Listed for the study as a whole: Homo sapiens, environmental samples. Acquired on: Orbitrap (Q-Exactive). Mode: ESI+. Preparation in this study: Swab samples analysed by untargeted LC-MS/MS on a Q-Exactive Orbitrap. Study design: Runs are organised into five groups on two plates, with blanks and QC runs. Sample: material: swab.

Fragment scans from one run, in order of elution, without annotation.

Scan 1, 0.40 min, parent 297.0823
strong (>30%): 283.030 284.030
medium (5-30%): 267.004 281.056 91.058 285.032 225.047 282.057 268.003
weak (<5%): 283.002 227.024 265.022 269.001 266.025

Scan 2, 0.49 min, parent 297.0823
strong (>30%): 283.030 284.031
medium (5-30%): 266.999 91.058 281.051 285.029 225.047 267.999 265.024 283.002
weak (<5%): 282.056 227.024

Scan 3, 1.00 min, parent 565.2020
strong (>30%): 188.071 205.097
medium (5-30%): 146.060 189.074
weak (<5%): 206.100 144.083 159.094 118.067

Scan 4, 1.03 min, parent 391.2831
strong (>30%): 149.023
medium (5-30%): 309.180 86.098 167.034 150.027 307.164 188.071 230.138 355.188 357.203 303.085
weak (<5%): 116.072 164.109 132.102 205.100 146.060 84.045 201.126 151.041 166.056 150.093 217.140

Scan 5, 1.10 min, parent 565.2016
strong (>30%): 188.071 205.097
medium (5-30%): 146.060 189.074
weak (<5%): 206.104 159.094 144.083 188.047 118.067

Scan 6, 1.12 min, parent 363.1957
strong (>30%): 188.071
medium (5-30%): 205.097 146.062 189.074 86.097 187.108 120.082
weak (<5%): 217.141 206.104 203.106 167.073 132.104 110.073 144.083 150.060 140.072 84.046 159.094 231.100 132.083 102.093 215.105

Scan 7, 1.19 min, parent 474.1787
strong (>30%): 345.130
medium (5-30%): 346.133 86.098 259.118 201.126 229.118 302.125 345.091
weak (<5%): 129.066 116.071 95.086 132.046 84.045 284.116 345.072 240.102 147.078 215.130 327.127 102.056 129.104 258.113

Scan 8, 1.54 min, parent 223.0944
strong (>30%): 223.094
weak (<5%): 177.093 149.096 123.081 99.045 207.141 86.097 111.081 95.050 107.086 165.091 207.100 205.085 136.077 121.065 109.065 129.104 93.071 137.060 119.086 115.039 135.080

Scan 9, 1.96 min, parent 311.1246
strong (>30%): 211.075
medium (5-30%): 253.086 212.079 225.091 151.039 275.106 86.096 251.090 251.109
weak (<5%): 269.116 254.089 120.081 99.043 188.071 249.091 201.043 109.065 257.095 183.080 235.075 123.080 293.117

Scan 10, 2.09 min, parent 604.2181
strong (>30%): 181.049
medium (5-30%): 182.053 167.073 177.054 199.060 209.080 325.092 343.102 86.097 227.091
weak (<5%): 155.070 81.035 109.029 140.049 149.060 84.045 191.070 85.029

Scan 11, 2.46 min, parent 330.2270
strong (>30%): 137.060 330.224 127.076 151.076 99.045 86.097 209.117 155.107 253.086 149.060 211.076 107.086 109.102 151.112 109.065 123.081 95.086 267.159 93.071 81.071 111.081 95.050

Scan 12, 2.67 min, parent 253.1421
strong (>30%): 253.141
medium (5-30%): 109.065 99.044 235.133 209.121 95.050 107.086 135.081 123.081 111.082 125.061 95.086 119.086 81.070 133.103 167.107 217.122 149.096 93.071 175.112 207.103 177.091

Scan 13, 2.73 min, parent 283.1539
strong (>30%): 99.044 283.152 183.102
medium (5-30%): 165.091 97.065 207.102 110.072 125.060 265.143 139.075 156.077 123.081 163.112 111.081 95.086 137.096 93.070 109.065 135.080 95.050 145.101 119.086

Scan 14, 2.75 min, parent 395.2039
strong (>30%): 395.204
weak (<5%): 125.096 99.044 109.065 107.086 95.086 167.070 153.091 95.051 93.070 127.112 120.081 123.081 133.101 149.098 85.065 135.081 155.107 127.077 97.065 165.093 377.286

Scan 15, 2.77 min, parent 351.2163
strong (>30%): 351.221
medium (5-30%): 99.044 293.173 125.098 123.081 153.091 109.065 107.086 209.117 149.096 236.139 333.211 195.101 95.086 183.102 135.081 167.107 93.071 335.189 111.081 127.076 85.065

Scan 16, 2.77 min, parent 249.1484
strong (>30%): 249.151 123.081 133.101 93.070 191.106 231.138 109.065 99.045 107.086 125.096 189.127
medium (5-30%): 111.082 169.122 151.112 233.153 145.103 149.096 85.065 105.070 135.081 175.114 121.065

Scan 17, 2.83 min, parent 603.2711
strong (>30%): 415.164 245.069 263.080
medium (5-30%): 416.167 227.059 246.073 264.083 165.091
weak (<5%): 86.097 161.096 207.101 181.049 417.169 137.096 184.074 167.070 439.176 162.100

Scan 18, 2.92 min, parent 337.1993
strong (>30%): 337.198
medium (5-30%): 99.045 95.050 125.098 109.065 153.091 107.086 123.081 111.082 149.098 135.081 95.086 227.127 137.096 319.195
weak (<5%): 177.055 85.065 165.091 133.101 119.086 93.070 127.076

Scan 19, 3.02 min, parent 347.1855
strong (>30%): 329.174 235.133 99.044 107.086 259.133 217.122 305.139 125.096 293.216 127.075 153.091 287.127 109.065 123.081 275.200 149.096 189.127 311.169 93.070 81.070 95.086 211.136

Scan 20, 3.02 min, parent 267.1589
strong (>30%): 267.162 99.044 249.152 231.138 191.107 123.081 109.065 107.086 209.117 145.101 85.065 95.086 173.096 245.047 121.101 171.117 95.050 119.086 149.096 189.127 167.107 93.070

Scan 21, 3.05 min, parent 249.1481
strong (>30%): 249.151 109.065 145.103 131.086 191.106
medium (5-30%): 85.065 105.070 123.081 99.044 121.101 173.096 107.086 93.070 233.153 171.117 231.138 175.112 119.086 95.086 95.050 133.101 159.080

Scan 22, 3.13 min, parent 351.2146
strong (>30%): 109.065 99.045 123.081 125.096 107.086 333.211 95.086 251.125 153.091 149.096 95.050 81.070 165.091 135.080 333.173 93.070 293.177 167.107 177.055 111.081 85.065 121.101

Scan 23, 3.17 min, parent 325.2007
strong (>30%): 99.045 325.204 109.065 107.086 123.081 125.096 95.086 137.060 307.196 95.050 93.070 135.081 289.184 119.087 137.096 97.065 81.070 163.112 149.096 109.102 153.091 99.081

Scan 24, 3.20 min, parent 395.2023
strong (>30%): 125.096 275.128 233.117 109.065 85.065 219.065 107.086 127.112 99.045 127.075 123.081 97.065 189.130 149.096 81.070 135.081 155.107 95.050 93.070 133.101 121.101 95.086

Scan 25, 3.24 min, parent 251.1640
strong (>30%): 85.065 133.101 93.070 251.168 123.081 125.096 99.044 107.086 105.070 175.112 109.065 151.112 233.154 119.086 95.086 169.122 135.080 81.070 109.102 147.117 111.081 113.060

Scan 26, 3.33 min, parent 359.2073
strong (>30%): 125.096 143.070 99.045 83.086 279.195 107.086 111.081 343.191 97.102 109.065 209.153 167.070 125.060 97.065 123.081 235.137 245.142 259.133 155.107 181.050 79.056 81.070

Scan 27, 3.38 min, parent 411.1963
strong (>30%): 125.096 143.107 85.065 107.086 99.045 109.065 123.082 275.128 209.081 152.047 149.096 95.086 219.065 127.077 97.066 95.050 135.081 208.109 119.086 81.070 93.071 205.123

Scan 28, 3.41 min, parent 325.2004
strong (>30%): 99.044 123.081 109.065 107.086 289.179 83.050 95.086 125.096 127.112 97.065 93.070 291.200 325.204 151.112 127.076 135.081 153.093 209.154 307.189 121.101 149.098 155.107

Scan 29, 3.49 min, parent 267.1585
strong (>30%): 99.044 267.162 121.101 107.086 123.081 95.086 249.153 193.050 93.070 85.065 81.071 97.065 109.065 181.125 249.116 231.138 133.103 209.117 111.081 119.086 149.096 191.107

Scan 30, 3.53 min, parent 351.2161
strong (>30%): 351.214 293.174
medium (5-30%): 209.117 183.102 333.205 107.086 93.070 149.096 99.044 95.086 167.109 125.096 109.065 123.081 81.070 165.091 111.082 251.125 121.101 99.081 195.101 137.096

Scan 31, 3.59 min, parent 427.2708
strong (>30%): 427.274
medium (5-30%): 125.096 99.044 107.086 109.065 127.077 83.050 123.082 95.050 93.071 151.039 149.096 95.086 123.044 81.071 97.065 167.107 85.066 111.081 153.091 121.103 183.102

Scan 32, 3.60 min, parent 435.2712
strong (>30%): 377.231 125.096 109.102 173.118 335.182 167.070 95.086 417.262 217.143 107.086 227.127 99.044 275.149 181.049 97.102 123.081 81.070 155.107 109.065 153.091 149.096 95.050

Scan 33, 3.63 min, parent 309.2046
strong (>30%): 99.044 291.195 205.122 223.133 107.086 123.081 125.096 127.112 109.065 163.112 121.101 93.070 211.075 209.153 275.205 95.086 109.101 273.187 133.101 151.112 119.086
medium (5-30%): 85.065

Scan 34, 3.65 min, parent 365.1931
strong (>30%): 329.174 99.044 107.086 95.087 347.184 93.070 81.071 95.050 109.065 123.081 97.065 135.119 165.093 135.081 259.133 149.096 121.103 251.127 125.098 119.086 113.061 167.070

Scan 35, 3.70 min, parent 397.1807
strong (>30%): 99.045 209.120 149.060 107.086 177.055 125.096 95.086 123.082 149.098 81.070 195.065 167.109 93.070 309.134 153.091 135.081 109.065 95.050 133.101 109.102 137.096 233.081

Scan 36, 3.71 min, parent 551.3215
strong (>30%): 551.321
medium (5-30%): 184.076 435.235 125.098 167.070 107.086 533.311 137.060 493.279 95.051 335.189 99.045 109.066 165.091
weak (<5%): 151.075 309.167 349.199 245.142 351.213 121.101 95.086 123.081

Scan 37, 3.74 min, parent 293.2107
strong (>30%): 107.086 275.205 95.086 125.096 99.044 149.096 123.081 127.112 81.070 93.070 119.086 99.081 109.065 121.101 95.050 105.070 251.106 127.075 109.102 133.101 147.117 151.112

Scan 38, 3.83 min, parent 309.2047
strong (>30%): 291.195 125.096 99.044 123.082 107.087 275.205 293.210 95.086 109.103 149.098 93.070 273.185 151.112 121.101 119.086 81.070 127.112 99.081 133.103 109.065 163.112 85.065

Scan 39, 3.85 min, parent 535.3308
strong (>30%): 535.330
medium (5-30%): 125.096 419.243 137.060 107.086 477.285 99.044 109.065
weak (<5%): 95.050 517.321 227.127 123.081 153.091 133.101 109.101 119.086 309.167 335.182 93.070 149.096 81.070 519.331

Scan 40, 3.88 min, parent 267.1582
strong (>30%): 267.157
medium (5-30%): 209.117 95.086 107.087 81.070 123.081 249.148 99.044 93.070 85.065 121.101 231.138 109.065 133.101 125.096 139.039 119.087 249.185 111.081 149.098 183.102 233.154

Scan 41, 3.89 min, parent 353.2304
strong (>30%): 353.230
medium (5-30%): 99.044 95.086 123.081 81.071 107.086 93.070 109.065 125.098 165.093 209.120 109.103 135.080 137.098 95.050 133.103 121.102 111.081 183.102 105.072 119.086 149.098

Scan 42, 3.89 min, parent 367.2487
strong (>30%): 275.200 107.086 367.253 133.101 93.070 125.096 149.096 95.086 121.101 81.070 119.087 109.102 151.112 123.081 99.044 141.091 135.080 145.103 99.081 109.065 179.106 95.050

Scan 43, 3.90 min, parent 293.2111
strong (>30%): 95.086 107.086 275.205 81.070 105.070 93.070 99.044 119.086 109.102 233.133 151.112 277.221 123.081 125.096 91.055 133.101 121.101 147.117 149.098 99.081 127.114 109.065

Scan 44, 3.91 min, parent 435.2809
strong (>30%): 435.279
medium (5-30%): 167.070 209.080 377.230 125.096 177.055 149.060 93.070 95.086 107.086 181.050 109.065 153.091 121.065 99.044 123.081
weak (<5%): 95.050 121.101 149.096 181.086 133.101 81.071

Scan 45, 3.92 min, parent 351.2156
strong (>30%): 351.214
medium (5-30%): 95.086 107.086 93.070 99.044 123.081 125.096 109.066 81.070 121.101 133.101 333.211 119.087 149.098 111.081 135.080 95.050 315.200 85.066 147.117 163.112 109.102

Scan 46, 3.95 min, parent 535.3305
strong (>30%): 535.329
medium (5-30%): 125.096 137.060 107.086 517.317 109.065 149.096
weak (<5%): 93.070 309.166 109.102 477.287 95.086 121.101 123.080 99.045 133.101 335.182 119.086 81.070 419.245 379.211 135.080

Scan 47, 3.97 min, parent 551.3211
strong (>30%): 551.320
medium (5-30%): 125.098 335.189 184.074 107.086 435.244 99.045 95.087 123.081 95.050 93.070 149.096 533.312 349.200 493.277 109.065 121.102 163.112 167.070 135.082 81.071 119.087

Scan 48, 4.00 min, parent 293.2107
strong (>30%): 107.086 95.086 123.081 99.045 93.070 81.070 99.081 275.205 147.117 125.096 121.101 149.096 127.112 119.086 109.102 105.070 133.101 109.065 151.112 111.082 97.065 159.117

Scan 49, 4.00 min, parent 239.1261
strong (>30%): 239.130 105.035 163.078
medium (5-30%): 167.037 107.087 81.071 164.081 85.066 99.082 95.087 198.185 153.093 99.046 93.072 95.051
weak (<5%): 109.067 123.082 223.064 125.098 119.087 89.061 222.154

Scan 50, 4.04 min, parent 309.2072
strong (>30%): 291.200 95.086 136.076 81.070 107.087 123.081 125.098 293.216 99.046 109.102 182.081 93.071 275.205 121.101 309.210 133.103 99.081 119.086 109.066 165.057 273.189 149.098

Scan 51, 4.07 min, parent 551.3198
strong (>30%): 551.319
medium (5-30%): 335.183 125.096 359.149 107.086 109.065 165.093 95.050 123.081 95.086 327.129 99.046 149.098 109.103 184.074 93.070 167.072 81.070 135.081 83.050 153.091 119.086

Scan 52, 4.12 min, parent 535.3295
strong (>30%): 535.328
medium (5-30%): 125.096 109.065 107.086 477.283 123.081 99.045 109.102 149.096 93.070 335.183 83.050
weak (<5%): 81.070 95.086 393.226 153.091 379.211 137.060 95.050 121.101 135.081 165.091

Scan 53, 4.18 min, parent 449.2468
strong (>30%): 125.096 227.127 123.081 95.087 107.086 193.121 93.070 189.115 99.045 245.142 81.070 109.065 165.091 121.101 149.096 109.103 137.060 119.086 97.102 135.081 95.051 415.236

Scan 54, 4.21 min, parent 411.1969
strong (>30%): 107.087 350.269 209.081 323.149 125.096 85.065 167.107 99.045 123.081 135.081 81.070 95.086 93.070 121.101 191.070 109.065 109.102 127.076 247.097 205.125 155.107 133.103

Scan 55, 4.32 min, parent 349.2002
strong (>30%): 349.199
medium (5-30%): 95.086 333.205 331.191 93.070 107.087 81.070 109.066 99.081 99.044 85.065 135.080 123.081 133.103 109.101 149.098 163.112 105.070 121.101 125.096 119.087 315.201

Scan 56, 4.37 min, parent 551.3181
strong (>30%): 551.319 251.126 125.098 335.183 107.086 99.045 95.086 149.096 123.081 81.070
medium (5-30%): 453.336 137.133 109.102 93.070 109.065 133.101 95.050 165.091 135.081 111.081 119.086 153.093

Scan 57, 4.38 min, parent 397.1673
strong (>30%): 209.044
medium (5-30%): 265.107 210.048
weak (<5%): 266.110 181.049

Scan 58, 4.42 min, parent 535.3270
strong (>30%): 535.326
medium (5-30%): 125.096 107.086 81.070 393.225 227.127 149.096 109.101 95.086 93.070 121.101 133.101 123.080 95.050 135.080 109.065 99.045 189.113 145.101 153.091 193.122 83.050

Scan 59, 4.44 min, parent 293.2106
strong (>30%): 277.221 95.086 81.071 93.070 125.096 107.086 151.112 121.101 275.205 123.081 99.081 133.101 109.102 99.045 119.086 135.117 277.185 147.117 105.071 109.065 149.096 95.051

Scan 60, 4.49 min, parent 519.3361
strong (>30%): 519.337
medium (5-30%): 125.096 107.086 99.045 95.086 109.102 149.096 93.071 119.086 123.081 81.071 135.080 121.101 153.091 133.103 95.050 97.065 109.065 83.050 111.082 137.096 151.112

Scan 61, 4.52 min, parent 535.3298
strong (>30%): 535.326
medium (5-30%): 125.096 107.086 81.070 149.096 109.065 109.101 95.086 93.070 121.101 97.102 135.080 133.101 123.080 365.211 99.044 483.312 119.086 163.112 227.126 153.091 95.049

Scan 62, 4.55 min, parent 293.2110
strong (>30%): 177.164 107.086 121.101 95.086 275.200 81.070 151.112 93.070 125.096 95.050 123.081 109.101 133.101 135.117
medium (5-30%): 149.096 119.086 163.112 277.220 149.132 177.128 105.070 99.081

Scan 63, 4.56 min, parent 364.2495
strong (>30%): 347.191 107.086 95.086 85.065 329.180 93.070 123.081 81.071 195.065 251.127 221.081 109.103 125.098 259.137 135.082 291.196 119.086 217.126 121.103 109.065 99.045 271.174
